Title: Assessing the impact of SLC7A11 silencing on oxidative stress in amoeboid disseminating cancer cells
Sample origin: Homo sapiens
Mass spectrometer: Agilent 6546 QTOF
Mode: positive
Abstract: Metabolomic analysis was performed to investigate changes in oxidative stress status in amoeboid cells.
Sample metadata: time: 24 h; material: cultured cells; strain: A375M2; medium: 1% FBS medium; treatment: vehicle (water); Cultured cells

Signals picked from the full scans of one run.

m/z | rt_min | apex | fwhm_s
438.196 | 8.76 | 8.3e3 | 7
643.377 | 8.76 | 8.2e3 | 5
227.174 | 8.77 | 1.5e4 | 8
576.366 | 8.79 | 8.6e3 | 6
261.143 | 8.79 | 8.1e3 | 4
339.154 | 8.79 | 7.5e3 | 7
103.955 | 8.79 | 6.6e3 | 22
126.936 | 8.79 | 6.2e3 | 24
334.725 | 8.79 | 5.6e3 | 9
197.127 | 8.81 | 3.3e4 | 4
543.288 | 8.81 | 1.7e4 | 6
553.332 | 8.81 | 1.3e4 | 4
196.916 | 8.81 | 1.0e4 | 24
325.185 | 8.81 | 8.0e3 | 4
868.549 | 8.82 | 2.7e4 | 5
723.944 | 8.82 | 2.7e4 | 4
724.086 | 8.82 | 1.6e4 | 3
724.231 | 8.82 | 1.5e4 | 5
316.174 | 8.82 | 1.3e4 | 4
541.345 | 8.82 | 1.2e4 | 4
1013.127 | 8.82 | 1.0e4 | 6
724.374 | 8.82 | 1.0e4 | 3
319.135 | 8.82 | 8.4e3 | 4
365.176 | 8.82 | 8.3e3 | 5
724.517 | 8.82 | 8.0e3 | 6
844.432 | 8.84 | 2.3e4 | 7
844.265 | 8.84 | 1.4e4 | 6
1013.115 | 8.84 | 1.4e4 | 6
723.799 | 8.84 | 1.2e4 | 5
844.099 | 8.84 | 7.8e3 | 6
321.129 | 8.86 | 1.6e4 | 5
1013.315 | 8.86 | 1.4e4 | 5
1013.518 | 8.86 | 1.2e4 | 6
1012.920 | 8.86 | 1.1e4 | 5
1013.719 | 8.86 | 6.9e3 | 8
229.153 | 8.86 | 6.3e3 | 4
284.009 | 8.87 | 3.2e4 | 10
228.053 | 8.87 | 2.6e4 | 10
152.055 | 8.87 | 2.1e4 | 11
461.959 | 8.87 | 1.3e4 | 5
591.915 | 8.87 | 1.3e4 | 11
164.088 | 8.87 | 1.2e4 | 12
597.037 | 8.87 | 9.9e3 | 9
124.060 | 8.87 | 9.2e3 | 10
613.898 | 8.87 | 9.2e3 | 11
246.025 | 8.87 | 8.2e3 | 10
358.002 | 8.89 | 3.5e4 | 11
337.135 | 8.89 | 3.5e4 | 8
515.074 | 8.89 | 3.4e4 | 8
372.993 | 8.89 | 3.0e4 | 10
276.020 | 8.89 | 1.8e4 | 9
383.128 | 8.89 | 1.7e4 | 10
197.030 | 8.89 | 1.7e4 | 10
122.044 | 8.89 | 1.4e4 | 11
338.002 | 8.89 | 1.4e4 | 9
115.027 | 8.89 | 1.3e4 | 11
571.912 | 8.89 | 1.1e4 | 10
728.986 | 8.89 | 8.6e3 | 8
310.019 | 8.89 | 8.2e3 | 11
475.970 | 8.89 | 7.9e3 | 5
122.027 | 8.89 | 7.5e3 | 8
530.067 | 8.89 | 6.0e3 | 8
110.014 | 8.89 | 5.7e3 | 9
314.181 | 8.91 | 2.4e4 | 8
212.076 | 8.91 | 1.4e4 | 9
120.012 | 8.91 | 1.2e4 | 9
726.996 | 8.91 | 9.7e3 | 8
374.908 | 8.91 | 9.6e3 | 6
761.862 | 8.91 | 9.6e3 | 8
533.965 | 8.91 | 8.6e3 | 8
141.039 | 8.91 | 6.2e3 | 7
745.888 | 8.91 | 6.0e3 | 8
200.020 | 8.91 | 5.9e3 | 8
116.049 | 8.91 | 5.9e3 | 4
531.975 | 8.91 | 5.9e3 | 8
214.015 | 8.91 | 5.7e3 | 8
547.953 | 8.92 | 3.6e4 | 8
142.064 | 8.92 | 3.5e4 | 5
196.035 | 8.92 | 2.9e4 | 8
135.970 | 8.92 | 2.6e4 | 11
130.064 | 8.92 | 2.5e4 | 5
164.001 | 8.92 | 2.5e4 | 8
562.090 | 8.92 | 1.8e4 | 5
384.138 | 8.92 | 1.7e4 | 5
742.973 | 8.92 | 1.6e4 | 9
541.212 | 8.92 | 1.4e4 | 5
585.900 | 8.92 | 1.2e4 | 10
117.069 | 8.92 | 1.2e4 | 5
566.843 | 8.92 | 1.1e4 | 6
374.914 | 8.92 | 1.0e4 | 9
576.079 | 8.92 | 1.0e4 | 5
557.189 | 8.92 | 9.7e3 | 5
375.982 | 8.92 | 9.6e3 | 10
330.226 | 8.92 | 8.9e3 | 4
755.121 | 8.92 | 7.0e3 | 5
141.056 | 8.92 | 5.6e3 | 4
109.013 | 8.94 | 2.8e4 | 11
529.063 | 8.94 | 2.7e4 | 8
100.027 | 8.94 | 1.3e4 | 10
387.962 | 8.94 | 1.3e4 | 10
